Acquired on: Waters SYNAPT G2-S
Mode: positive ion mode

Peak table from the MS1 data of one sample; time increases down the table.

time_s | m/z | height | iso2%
1206 | 827.644 | 5.0e2 | -
1206 | 788.613 | 4.9e2 | -
1206 | 365.277 | 4.7e2 | -
1206 | 790.586 | 4.3e2 | -
1206 | 324.201 | 4.2e2 | -
1209 | 402.353 | 8.0e2 | -
1209 | 129.103 | 7.7e2 | -
1209 | 468.580 | 7.0e2 | -
1209 | 621.391 | 6.5e2 | -
1209 | 832.683 | 6.4e2 | -
1209 | 203.151 | 5.1e2 | -
1209 | 381.108 | 3.0e2 | -
1213 | 483.173 | 7.8e2 | -
1213 | 193.146 | 7.6e2 | -
1213 | 585.284 | 7.3e2 | -
1213 | 561.368 | 6.5e2 | -
1213 | 822.742 | 5.8e2 | -
1213 | 745.539 | 4.4e2 | -
1213 | 220.168 | 4.3e2 | -
1213 | 679.437 | 3.9e2 | -
1213 | 590.424 | 3.6e2 | -
1218 | 706.139 | 1.4e3 | -
1218 | 307.203 | 1.0e3 | -
1218 | 454.604 | 9.0e2 | -
1218 | 343.013 | 7.2e2 | -
1218 | 246.784 | 6.6e2 | -
1218 | 431.091 | 5.7e2 | -
1218 | 457.269 | 5.5e2 | -
1218 | 162.093 | 4.7e2 | -
1218 | 175.146 | 3.8e2 | -
1218 | 477.301 | 3.6e2 | -
1218 | 737.467 | 3.0e2 | -
1221 | 614.183 | 1.1e3 | -
1221 | 470.578 | 7.1e2 | -
1221 | 309.187 | 5.1e2 | -
1221 | 696.437 | 5.0e2 | -
1221 | 472.576 | 4.2e2 | -
1221 | 256.263 | 3.8e2 | -
1221 | 456.602 | 3.8e2 | -
1221 | 358.064 | 3.6e2 | -
1226 | 252.171 | 1.1e3 | -
1226 | 170.129 | 9.7e2 | -
1226 | 294.208 | 9.3e2 | -
1226 | 693.178 | 6.4e2 | -
1226 | 340.393 | 5.8e2 | -
1226 | 371.063 | 4.9e2 | -
1226 | 503.300 | 4.5e2 | -
1226 | 119.088 | 4.0e2 | -
1226 | 370.387 | 3.9e2 | -
1230 | 761.396 | 6.8e2 | -
1230 | 846.694 | 5.8e2 | -
1230 | 399.357 | 5.5e2 | -
1230 | 773.580 | 5.4e2 | -
1230 | 837.220 | 5.1e2 | -
1230 | 495.599 | 5.0e2 | -
1230 | 193.171 | 4.6e2 | -
1230 | 434.312 | 3.7e2 | -
1234 | 252.203 | 6.4e2 | -
1234 | 792.666 | 6.3e2 | -
1234 | 304.743 | 5.3e2 | -
1234 | 564.603 | 4.4e2 | -
1238 | 104.107 | 1.5e3 | -
1238 | 611.354 | 6.6e2 | -
1238 | 848.761 | 6.1e2 | -
1238 | 839.625 | 5.8e2 | -
1238 | 402.408 | 5.7e2 | -
1238 | 669.619 | 5.4e2 | -
1238 | 334.693 | 5.2e2 | -
1238 | 162.900 | 4.9e2 | -
1238 | 388.255 | 4.4e2 | -
1238 | 290.175 | 4.3e2 | -
1238 | 233.163 | 4.2e2 | -
1238 | 801.640 | 4.2e2 | -
1238 | 221.138 | 4.1e2 | -
1242 | 209.010 | 6.6e2 | -
1242 | 835.587 | 6.1e2 | -
1242 | 567.325 | 5.6e2 | -
1242 | 335.166 | 4.6e2 | -
1246 | 621.399 | 6.3e2 | -
1246 | 260.760 | 5.8e2 | -
1246 | 792.681 | 4.7e2 | -
1250 | 284.136 | 1.4e3 | -
1250 | 831.682 | 8.4e2 | -
1250 | 336.690 | 7.3e2 | -
1250 | 283.044 | 5.3e2 | -
1250 | 407.337 | 5.1e2 | -
1250 | 605.408 | 4.3e2 | -
1250 | 270.217 | 4.2e2 | -
1250 | 290.209 | 4.1e2 | -
1250 | 345.168 | 4.0e2 | -
1250 | 649.420 | 3.8e2 | -
1255 | 752.242 | 1.7e3 | -
1255 | 750.559 | 1.4e3 | -
1255 | 786.607 | 6.0e2 | -
1255 | 805.415 | 5.8e2 | -
1255 | 759.569 | 5.0e2 | -
1255 | 644.490 | 4.0e2 | -
1258 | 629.316 | 8.6e2 | -
1258 | 409.275 | 6.4e2 | -
1258 | 752.637 | 5.5e2 | -
1258 | 416.032 | 4.9e2 | -
1258 | 144.927 | 4.8e2 | -
1258 | 605.392 | 4.3e2 | -
1263 | 487.504 | 1.2e3 | -
1263 | 252.173 | 7.5e2 | -
1263 | 210.160 | 6.4e2 | -
1263 | 213.847 | 5.5e2 | -
1263 | 516.544 | 5.2e2 | -
1263 | 252.208 | 3.8e2 | -
1267 | 673.339 | 8.3e2 | -
1267 | 427.387 | 5.1e2 | -
1267 | 223.064 | 3.7e2 | -
1267 | 264.756 | 3.6e2 | -
1267 | 490.319 | 3.5e2 | -
1270 | 347.177 | 1.4e3 | -
1270 | 846.704 | 9.5e2 | -
1270 | 527.244 | 8.0e2 | -
1270 | 266.196 | 6.9e2 | -
1270 | 409.285 | 6.6e2 | -
1270 | 244.787 | 5.9e2 | -
1275 | 779.160 | 1.0e3 | -
1275 | 520.137 | 4.3e2 | -
1279 | 371.230 | 7.1e2 | -
1279 | 431.085 | 6.3e2 | -
1279 | 733.530 | 5.8e2 | -
1279 | 759.556 | 5.3e2 | -
1279 | 737.482 | 4.8e2 | -
1279 | 437.235 | 4.5e2 | -
1279 | 805.423 | 4.1e2 | -
1284 | 787.593 | 8.4e2 | -
1284 | 693.451 | 8.2e2 | -
1284 | 428.374 | 5.7e2 | -
1284 | 119.088 | 5.7e2 | -
1284 | 251.047 | 5.4e2 | -
1284 | 477.302 | 4.2e2 | -
1287 | 621.391 | 7.9e2 | -
1287 | 410.186 | 7.5e2 | -
1287 | 803.638 | 7.4e2 | -
1287 | 393.210 | 5.3e2 | -
1287 | 366.409 | 5.1e2 | -
1287 | 849.441 | 4.4e2 | -
1287 | 501.154 | 4.3e2 | -
1287 | 617.433 | 3.6e2 | -
1287 | 431.391 | 3.5e2 | -
1287 | 629.494 | 3.3e2 | -
1292 | 814.629 | 8.7e2 | -
1292 | 445.292 | 8.4e2 | -
1292 | 844.684 | 7.5e2 | -
1292 | 561.373 | 7.1e2 | -
1292 | 389.194 | 6.6e2 | -
1292 | 748.540 | 6.4e2 | -
1292 | 552.632 | 6.2e2 | -
1292 | 354.284 | 5.0e2 | -
1292 | 556.438 | 4.8e2 | -
1292 | 761.601 | 4.8e2 | -
1292 | 678.482 | 4.7e2 | -
1292 | 399.360 | 4.2e2 | -
1292 | 750.516 | 4.1e2 | -
1296 | 783.145 | 6.6e2 | -
1296 | 822.746 | 6.3e2 | -
1296 | 379.193 | 6.1e2 | -
1296 | 322.133 | 5.9e2 | -
1296 | 709.450 | 5.5e2 | -
1296 | 703.418 | 5.3e2 | -
1296 | 649.430 | 5.1e2 | -
1296 | 256.263 | 4.2e2 | -
1296 | 808.736 | 4.2e2 | -
1296 | 804.596 | 3.4e2 | -
1299 | 839.618 | 8.3e2 | -
1299 | 804.650 | 5.8e2 | -
1299 | 345.169 | 5.6e2 | -
1299 | 503.331 | 5.5e2 | -
1299 | 811.592 | 5.3e2 | -
1299 | 193.170 | 5.1e2 | -
1299 | 570.598 | 3.9e2 | -
1299 | 831.632 | 3.6e2 | -
1304 | 374.340 | 9.4e2 | -
1304 | 367.155 | 7.1e2 | -
1304 | 335.126 | 7.1e2 | -
1304 | 537.486 | 6.8e2 | -
1304 | 747.553 | 5.7e2 | -
1304 | 655.377 | 5.3e2 | -
1304 | 840.634 | 3.7e2 | -
1308 | 845.686 | 2.0e3 | -
1308 | 843.673 | 1.6e3 | -
1308 | 271.152 | 6.2e2 | -
1308 | 733.548 | 5.9e2 | -
1308 | 304.741 | 5.4e2 | -
1308 | 309.190 | 4.7e2 | -
1308 | 389.252 | 3.2e2 | -
1312 | 701.403 | 1.6e3 | -
1312 | 827.653 | 8.5e2 | -
1312 | 322.208 | 6.0e2 | -
1312 | 844.695 | 6.0e2 | -
1312 | 753.239 | 6.0e2 | -
1312 | 600.471 | 5.8e2 | -
1312 | 717.512 | 5.6e2 | -
1312 | 179.035 | 5.1e2 | -
1312 | 177.128 | 3.6e2 | -
1316 | 752.223 | 1.6e3 | -
